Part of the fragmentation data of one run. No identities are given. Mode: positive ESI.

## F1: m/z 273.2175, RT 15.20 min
69.072 18
86.098 100
160.133 43
199.183 4

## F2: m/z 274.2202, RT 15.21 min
69.072 16
70.073 13
77.036 3
86.098 90
87.101 77
95.005 4
128.066 7
148.970 11
160.133 49
161.138 63
168.960 8
171.038 4
173.049 10
176.955 8
183.037 11
201.047 100

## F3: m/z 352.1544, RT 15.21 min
84.961 26
134.104 6
196.090 10
265.103 10
265.117 44
265.130 29
279.148 20
282.159 10
283.132 18
311.133 100
335.154 10

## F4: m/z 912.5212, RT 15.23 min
912.386 1
912.446 19
912.510 100
912.558 26
912.806 2
912.975 3
913.013 3

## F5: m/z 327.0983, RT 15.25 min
77.040 17
80.972 19
98.984 100
136.928 3
139.053 10
151.052 14
152.063 26
153.067 24
168.056 25
174.991 29
215.024 12
215.040 12
233.025 13
327.101 10

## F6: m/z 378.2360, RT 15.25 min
72.084 4
143.073 4
158.100 26
168.087 6
219.119 10
350.198 4
378.233 100

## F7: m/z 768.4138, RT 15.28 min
70.066 3
157.100 7
169.132 40
171.068 4
171.085 5
197.126 28
197.138 13
328.223 100
354.170 8
413.195 8
415.235 6
415.244 11
415.256 21
423.186 8
441.206 45
520.222 15
520.244 9
538.232 14
538.262 14
609.308 20
609.333 13
637.239 7
637.291 20
637.315 71
637.341 10
750.432 15
768.424 11

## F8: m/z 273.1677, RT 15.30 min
56.944 22
86.096 100
86.102 40
160.134 36
184.119 39

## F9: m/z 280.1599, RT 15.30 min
65.041 12
77.039 9
93.027 5
94.034 6
95.051 4
107.043 4
119.047 12
121.025 11
123.041 14
128.064 5
129.066 5
130.073 3
136.075 28
149.023 84
150.026 100
165.056 10
182.085 4
201.062 4
202.059 15

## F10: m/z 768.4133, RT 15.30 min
70.069 10
169.133 27
197.126 32
225.116 14
328.218 91
405.175 19
415.226 5
423.205 40
492.227 5
520.231 44
637.308 100
637.327 30
637.347 18
750.378 46

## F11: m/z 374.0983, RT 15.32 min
73.053 4
75.044 23
98.988 5
250.974 33
252.953 37
253.965 100
268.003 69
268.995 47
270.001 73
358.049 40
358.065 10

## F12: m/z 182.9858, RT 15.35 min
55.938 37
56.945 100
56.968 4
65.043 18
67.933 24
71.930 4
72.940 8
77.035 4
77.042 17
83.931 9
91.054 9
97.967 54
98.979 15
100.930 27
105.028 15
115.054 32
140.046 17
141.949 23

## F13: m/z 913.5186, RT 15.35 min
913.017 4
913.051 11
913.506 100
913.535 72
913.577 23

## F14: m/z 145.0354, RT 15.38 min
53.042 7
55.027 4
56.967 7
60.988 26
62.984 100
69.033 10
99.039 6
104.012 14

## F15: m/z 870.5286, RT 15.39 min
282.179 4
325.147 6
343.183 3
555.336 6
573.320 41
640.339 10
640.377 6
739.418 17
870.540 100

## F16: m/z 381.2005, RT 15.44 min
72.083 21
91.056 26
119.042 6
119.048 9
123.041 12
136.051 12
136.074 29
144.100 17
147.051 9
151.075 98
193.075 13
193.088 21
210.118 8
231.112 6
257.123 9
280.136 16
290.121 6
292.129 27
292.142 10
293.140 29
294.150 3
308.161 100
364.151 29

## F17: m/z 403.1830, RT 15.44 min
172.861 4
213.164 12
245.055 4
296.074 19
299.092 10
299.104 64
313.096 10
316.078 42
345.107 21
362.082 53
367.077 5
375.150 16
385.083 100

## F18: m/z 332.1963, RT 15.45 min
143.073 11
144.085 11
144.865 11
159.094 29
170.056 9
174.090 16
216.101 100
233.119 40

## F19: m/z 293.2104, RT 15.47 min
56.968 7
91.055 87
98.977 63
140.997 11
145.100 11
149.022 100
182.995 25
201.049 39

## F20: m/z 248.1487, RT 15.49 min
55.938 5
98.093 29
116.996 24
147.908 18
165.905 14
165.913 28
212.115 32
230.134 100

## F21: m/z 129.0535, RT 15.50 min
55.022 16
55.056 8
55.937 100
69.067 14
70.938 5
70.945 6
71.929 38

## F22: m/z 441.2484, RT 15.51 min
70.064 11
155.077 100
158.094 75
168.079 44
183.072 32
185.109 52
193.127 41
196.072 18
196.086 12
229.163 6
267.131 59
267.151 7
381.152 33
423.146 26

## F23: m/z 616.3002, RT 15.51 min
70.065 3
263.141 100
616.294 10

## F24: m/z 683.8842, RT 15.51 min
281.052 2
341.014 20
355.066 5
429.070 6
429.079 4
429.093 11
683.884 100

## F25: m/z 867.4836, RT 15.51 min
867.456 35
867.498 100
867.963 15

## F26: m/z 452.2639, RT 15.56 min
124.037 3
148.067 13
452.263 100

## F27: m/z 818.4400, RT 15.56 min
216.087 22
330.151 28
342.219 28
342.248 56
449.199 50
477.176 33
477.208 100
477.227 52

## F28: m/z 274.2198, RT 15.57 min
72.082 12
84.961 4
86.100 22
87.104 14
133.023 4
160.138 12
161.139 7
172.106 5
173.043 5
194.942 11
201.044 100
203.068 14
214.924 8

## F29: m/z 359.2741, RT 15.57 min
72.085 8
86.097 7
115.054 4
130.063 19
143.068 24
144.080 39
147.118 5
167.079 7
168.080 28
170.094 15
180.080 37
186.109 8
186.168 10
196.068 8
196.079 11
260.144 3
282.144 10
282.155 6
286.172 10
324.158 36
342.090 4
342.109 11
342.170 100

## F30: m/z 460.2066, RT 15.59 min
144.078 21
156.080 13
168.078 2
169.076 10
170.059 5
182.099 13
301.106 10
301.119 28
301.154 20
442.215 12
460.202 100

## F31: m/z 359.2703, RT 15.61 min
72.082 12
86.099 9
129.045 3
129.073 7
130.069 28
144.084 65
153.069 11
167.067 14
168.079 49
180.081 73
182.082 4
185.172 8
188.072 8
196.089 47
206.855 4
282.152 24
286.189 100
306.147 5
324.166 22
342.163 61
342.173 95

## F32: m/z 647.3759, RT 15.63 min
70.067 27
86.099 3
261.131 23
263.145 100
334.180 19
442.219 15
486.232 47
647.376 9

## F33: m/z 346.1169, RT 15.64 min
55.937 4
150.984 5
243.044 32
299.105 10
300.109 100

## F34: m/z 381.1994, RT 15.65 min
65.040 4
91.057 12
119.047 5
136.075 9
151.074 59
172.072 6
188.067 9
208.098 9
217.079 5
234.089 5
265.113 8
278.110 27
278.125 5
280.133 30
292.140 12
293.137 15
294.145 8
303.115 22
308.160 100
364.155 15
364.189 9

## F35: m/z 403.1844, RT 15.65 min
150.978 28
185.073 8
295.096 19
296.054 39
299.102 24
299.113 88
315.082 40
316.067 55
316.074 20
316.088 86
333.012 10
338.992 42
362.075 48
362.097 32
368.044 43
385.077 100

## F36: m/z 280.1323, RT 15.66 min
65.041 8
66.049 5
93.034 7
121.030 7
122.030 12
149.025 100
150.026 63
150.979 10
201.045 12
202.051 20

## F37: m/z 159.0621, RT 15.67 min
55.022 5
55.936 63
56.944 12
57.934 3
71.929 29
72.937 100
85.044 4
98.963 4
128.949 4

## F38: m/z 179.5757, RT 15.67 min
55.960 17
56.965 44
60.993 4
65.968 22
71.951 9
79.056 10
80.008 5
91.055 100
103.052 28
135.018 13
164.041 43
170.035 54

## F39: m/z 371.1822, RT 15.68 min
73.049 29
111.045 4
129.054 7
133.012 3
147.064 5
178.965 5
190.998 5
207.028 6
222.937 10
248.988 19
250.967 48
265.019 15
266.998 100
268.971 4
281.050 27
285.012 6
339.031 5
355.069 39

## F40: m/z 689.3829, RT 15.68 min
86.102 100

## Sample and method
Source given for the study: vinegar
MS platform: Agilent 5977B,  TripleTOF5600
Material: commercial vinegar
Data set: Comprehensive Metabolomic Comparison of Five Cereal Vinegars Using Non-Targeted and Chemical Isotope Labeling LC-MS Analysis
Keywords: GC-MS, LC-MS
